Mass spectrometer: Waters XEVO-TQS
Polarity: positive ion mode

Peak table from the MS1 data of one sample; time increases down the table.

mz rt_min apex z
540.670 5.86 7.7e6 -
540.478 5.86 6.2e6 -
99.999 5.86 6.1e6 -
100.192 5.90 5.6e6 -
142.908 5.90 5.3e6 -
129.907 5.93 6.5e6 -
148.991 5.93 5.2e6 -
540.414 5.96 8.4e6 -
561.862 5.96 7.1e6 -
540.030 5.96 6.9e6 -
129.779 5.96 5.4e6 -
179.474 5.96 4.8e6 -
435.796 5.96 4.6e6 -
113.128 5.96 4.1e6 -
118.444 6.00 7.2e6 -
117.547 6.00 6.9e6 -
130.420 6.00 6.0e6 -
110.695 6.00 5.8e6 -
55.681 6.00 5.4e6 -
584.142 6.00 5.4e6 -
178.193 6.00 4.0e6 -
540.606 6.03 9.6e6 -
562.502 6.03 9.5e6 -
540.542 6.03 7.5e6 -
563.014 6.03 7.0e6 -
173.903 6.03 6.4e6 -
129.203 6.03 6.3e6 -
127.986 6.03 6.2e6 -
562.054 6.03 6.1e6 -
128.242 6.03 5.3e6 -
130.227 6.03 5.2e6 -
134.134 6.03 4.8e6 -
540.350 6.07 8.8e6 -
199.198 6.07 4.9e6 -
118.700 6.07 4.8e6 -
118.828 6.10 6.5e6 -
134.006 6.10 5.8e6 -
129.715 6.10 4.7e6 -
195.164 6.13 7.0e6 -
562.182 6.13 6.9e6 -
72.204 6.13 6.2e6 -
194.843 6.13 5.7e6 -
133.814 6.13 5.5e6 -
119.340 6.13 4.5e6 -
562.886 6.17 7.9e6 -
540.158 6.17 6.7e6 -
540.734 6.17 6.1e6 -
195.356 6.17 5.9e6 -
606.742 6.17 5.7e6 -
195.035 6.20 6.9e6 -
119.276 6.20 6.6e6 -
195.228 6.20 6.5e6 -
118.508 6.20 6.5e6 -
194.715 6.20 6.4e6 -
157.509 6.20 6.1e6 -
194.779 6.20 6.1e6 -
562.630 6.24 9.7e6 -
194.907 6.24 7.5e6 -
129.843 6.24 5.6e6 -
562.694 6.27 9.4e6 -
195.099 6.27 7.3e6 -
76.239 6.27 6.9e6 -
562.950 6.27 6.5e6 -
100.192 6.27 5.2e6 -
283.404 6.27 4.7e6 -
194.971 6.30 8.1e6 -
117.611 6.30 7.9e6 -
130.163 6.30 5.6e6 -
562.758 6.34 8.6e6 -
561.990 6.34 7.5e6 -
563.078 6.34 6.8e6 -
173.839 6.34 6.8e6 -
584.398 6.37 9.6e6 -
562.374 6.37 9.1e6 -
584.846 6.37 8.4e6 -
158.469 6.37 7.3e6 -
562.118 6.37 7.2e6 -
239.157 6.37 6.1e6 -
127.794 6.37 5.6e6 -
170.189 6.37 5.0e6 -
584.206 6.41 9.2e6 -
584.142 6.41 7.9e6 -
584.718 6.41 7.4e6 -
119.020 6.41 6.2e6 -
562.246 6.44 8.5e6 -
584.078 6.44 8.2e6 -
119.212 6.44 5.8e6 -
584.014 6.47 6.2e6 -
100.064 6.47 5.8e6 -
118.956 6.51 8.1e6 -
98.462 6.51 7.3e6 -
367.413 6.51 6.1e6 -
584.654 6.54 9.0e6 -
110.759 6.54 7.1e6 -
129.267 6.54 6.4e6 -
110.823 6.54 5.6e6 -
412.618 6.54 5.1e6 -
584.270 6.58 8.9e6 -
583.950 6.58 5.8e6 -
584.782 6.61 8.8e6 -
111.015 6.61 7.4e6 -
584.974 6.61 7.1e6 -
129.203 6.61 6.7e6 -
142.780 6.64 9.5e6 -
366.773 6.64 6.8e6 -
128.626 6.64 6.6e6 -
151.809 6.64 6.1e6 -
127.858 6.68 7.6e6 -
606.870 6.68 7.2e6 -
124.976 6.68 7.1e6 -
129.971 6.68 6.4e6 -
419.853 6.68 6.1e6 -
149.568 6.71 9.6e6 -
143.228 6.71 9.4e6 -
628.446 6.71 7.1e6 -
130.292 6.71 6.6e6 -
128.114 6.71 6.3e6 -
606.230 6.78 8.1e6 -
606.550 6.81 8.5e6 -
606.358 6.81 7.9e6 -
110.887 6.81 7.4e6 -
127.986 6.81 7.0e6 -
152.001 6.85 8.2e6 -
606.934 6.85 7.9e6 -
129.011 6.88 9.1e6 -
606.614 6.88 9.0e6 -
189.464 6.88 8.2e6 -
285.325 6.88 7.7e6 -
128.050 6.88 7.6e6 -
142.587 6.92 9.0e6 -
606.294 6.92 8.8e6 -
130.420 6.92 7.6e6 -
349.421 6.95 9.7e6 -
372.152 6.95 9.3e6 -
142.715 6.95 8.8e6 -
628.638 6.95 8.0e6 -
143.356 6.95 7.6e6 -
188.760 6.95 7.2e6 -
143.036 6.98 9.6e6 -
345.579 6.98 9.2e6 -
128.178 6.98 8.1e6 -
628.510 6.98 8.0e6 -
282.700 6.98 7.4e6 -
628.446 7.02 9.5e6 -
348.781 7.02 8.7e6 -
128.819 7.02 8.7e6 -
348.973 7.05 9.7e6 -
371.959 7.05 9.5e6 -
372.408 7.05 9.3e6 -
372.216 7.05 9.1e6 -
142.651 7.05 9.1e6 -
365.236 7.05 8.7e6 -
364.916 7.05 7.8e6 -
328.483 7.09 9.1e6 -
129.203 7.09 7.5e6 -
372.344 7.12 9.4e6 -
130.484 7.12 9.4e6 -
372.088 7.12 8.6e6 -
162.568 7.12 7.7e6 -
372.536 7.12 7.5e6 -
364.980 7.15 8.7e6 -
178.578 7.15 7.8e6 -
284.941 7.15 7.3e6 -
346.155 7.19 7.6e6 -
158.213 7.22 8.6e6 -
406.727 7.26 9.1e6 -
163.336 7.26 8.0e6 -
450.202 7.32 8.6e6 -
188.696 7.32 7.9e6 -
183.637 7.36 8.6e6 -
58.563 7.36 8.4e6 -
466.465 7.36 8.1e6 -
127.922 7.39 7.8e6 -
128.755 7.46 8.9e6 -
157.701 7.46 8.4e6 -
110.695 7.56 8.6e6 -
159.302 7.60 8.9e6 -
128.883 7.60 8.7e6 -
150.400 7.63 9.4e6 -
443.031 7.66 9.5e6 -
130.356 7.66 8.4e6 -
129.779 7.73 9.5e6 -
124.912 7.73 9.4e6 -
299.733 7.80 9.6e6 -
157.893 7.80 8.4e6 -
125.232 7.87 9.3e6 -
130.804 7.94 9.7e6 -
98.591 7.97 9.2e6 -
86.742 8.00 9.3e6 -
409.224 8.04 9.0e6 -
418.700 8.07 9.4e6 -
128.050 8.07 9.2e6 -
118.124 8.14 9.7e6 -
178.578 8.14 8.7e6 -
125.296 8.17 8.7e6 -
496.365 8.38 9.6e6 -
479.718 9.81 8.8e6 -
